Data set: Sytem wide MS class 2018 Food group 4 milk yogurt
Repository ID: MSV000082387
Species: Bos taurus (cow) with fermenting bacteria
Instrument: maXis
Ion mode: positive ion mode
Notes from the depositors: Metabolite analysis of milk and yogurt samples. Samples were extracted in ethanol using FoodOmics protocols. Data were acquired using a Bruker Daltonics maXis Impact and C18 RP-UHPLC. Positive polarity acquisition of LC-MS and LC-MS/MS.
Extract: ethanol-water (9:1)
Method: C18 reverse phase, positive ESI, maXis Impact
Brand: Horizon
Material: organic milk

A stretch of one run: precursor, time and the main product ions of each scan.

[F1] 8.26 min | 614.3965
mass | Height
614.3932 | 100
614.8948 | 71

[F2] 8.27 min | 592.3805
mass | Height
124.9992 | 4
184.0734 | 35
592.3791 | 100

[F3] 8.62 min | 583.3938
mass | Height
583.3941 | 100

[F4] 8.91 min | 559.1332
mass | Height
299.0636 | 3
559.1330 | 100

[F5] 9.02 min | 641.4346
mass | Height
184.0733 | 10
641.4356 | 100

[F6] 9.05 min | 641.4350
mass | Height
184.0715 | 3
641.4362 | 100

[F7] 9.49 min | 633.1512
mass | Height
225.0475 | 2
300.0546 | 1
355.0694 | 3
357.0680 | 2
423.3031 | 2
633.1518 | 100

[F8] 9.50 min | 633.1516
mass | Height
493.4292 | 15
633.1514 | 100

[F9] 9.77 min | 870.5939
mass | Height
184.0714 | 3
207.9992 | 3
809.6503 | 4
870.5915 | 100

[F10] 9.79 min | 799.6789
mass | Height
184.0732 | 100
185.0753 | 9
495.4388 | 15
496.4637 | 5
797.6478 | 6
799.6832 | 40

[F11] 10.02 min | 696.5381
mass | Height
184.0733 | 5
262.2531 | 5
514.4556 | 7
638.4504 | 13
696.5395 | 100

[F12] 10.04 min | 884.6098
mass | Height
884.4448 | 1
884.6108 | 100

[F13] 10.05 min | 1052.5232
mass | Height
305.9787 | 4
884.6126 | 100
885.6120 | 52
886.6186 | 14
887.6282 | 4

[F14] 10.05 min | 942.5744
mass | Height
264.2670 | 19
520.5125 | 10
521.5185 | 6
799.6741 | 15
800.6833 | 7
884.6102 | 100
885.6119 | 53
886.6157 | 16
887.6180 | 6
942.5711 | 12

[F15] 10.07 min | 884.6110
mass | Height
825.7031 | 1
884.6096 | 100

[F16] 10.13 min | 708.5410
mass | Height
184.0739 | 4
571.4777 | 5
708.5389 | 100

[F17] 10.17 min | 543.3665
mass | Height
99.0779 | 6
243.1605 | 16
244.1618 | 6
256.2584 | 7
265.1398 | 10
433.3356 | 13
434.3370 | 10
455.3086 | 7
540.5416 | 9
543.3668 | 100

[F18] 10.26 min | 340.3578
mass | Height
102.0900 | 5
184.0746 | 25
236.2336 | 11
264.2691 | 7
340.3584 | 100

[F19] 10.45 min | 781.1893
mass | Height
184.0710 | 4
184.8825 | 1
299.0609 | 1
355.0710 | 2
356.0750 | 3
357.0654 | 2
519.3633 | 3
617.4343 | 1
722.5510 | 2
781.1881 | 100

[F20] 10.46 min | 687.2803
mass | Height
184.0723 | 10
215.1269 | 5
237.1068 | 6
409.3359 | 11
410.3312 | 5
431.3128 | 11
519.3666 | 100
520.3691 | 31
521.3739 | 8
685.4655 | 6

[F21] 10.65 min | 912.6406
mass | Height
236.2343 | 6
574.5748 | 3
799.6753 | 6
912.6459 | 100

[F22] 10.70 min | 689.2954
mass | Height
327.2550 | 7
355.2827 | 6
383.3164 | 11
405.3027 | 5
521.3828 | 100
522.3848 | 34
523.3913 | 9
547.4727 | 6
548.4709 | 4
687.4844 | 5

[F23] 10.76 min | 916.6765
mass | Height
224.2354 | 10
236.2358 | 100
237.2409 | 21
254.2508 | 17
521.3781 | 16
556.5473 | 19
557.5567 | 10
574.5571 | 54
575.5633 | 33
898.6744 | 11

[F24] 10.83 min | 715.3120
mass | Height
243.1591 | 6
265.1405 | 5
409.3351 | 5
437.3598 | 6
459.3457 | 5
497.2794 | 5
547.3983 | 100
548.4011 | 31
549.3981 | 4
713.4966 | 12

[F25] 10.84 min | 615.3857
mass | Height
243.1605 | 10
265.1407 | 8
293.2104 | 7
409.3342 | 8
437.3647 | 11
459.3434 | 8
531.4002 | 8
547.3984 | 100
548.4022 | 28
549.3993 | 9

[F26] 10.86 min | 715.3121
mass | Height
243.1597 | 5
409.3310 | 3
437.3669 | 6
438.3689 | 3
459.3468 | 4
497.2836 | 5
547.3973 | 100
548.4009 | 47
549.4061 | 4
713.4916 | 8

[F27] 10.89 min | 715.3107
mass | Height
243.1603 | 7
335.2225 | 5
409.3356 | 7
437.3626 | 8
459.3493 | 6
547.3968 | 100
548.4031 | 42
573.4183 | 9
574.4206 | 7
713.4940 | 11

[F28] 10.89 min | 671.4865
mass | Height
184.0731 | 20
319.2249 | 12
353.2713 | 5
533.4169 | 20
534.4204 | 5
535.3983 | 5
547.3911 | 10
583.4331 | 9
669.4657 | 12
671.4850 | 100

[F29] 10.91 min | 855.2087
mass | Height
299.0619 | 3
300.0621 | 2
355.0690 | 6
357.0706 | 5
361.0278 | 3
549.4961 | 3
573.4156 | 3
799.6844 | 7
800.6918 | 4
855.2089 | 100

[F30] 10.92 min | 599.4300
mass | Height
127.1100 | 6
299.2202 | 12
301.2148 | 5
321.2049 | 7
433.3316 | 7
455.3141 | 7
461.3648 | 9
483.3470 | 5
533.4254 | 9
599.4319 | 100
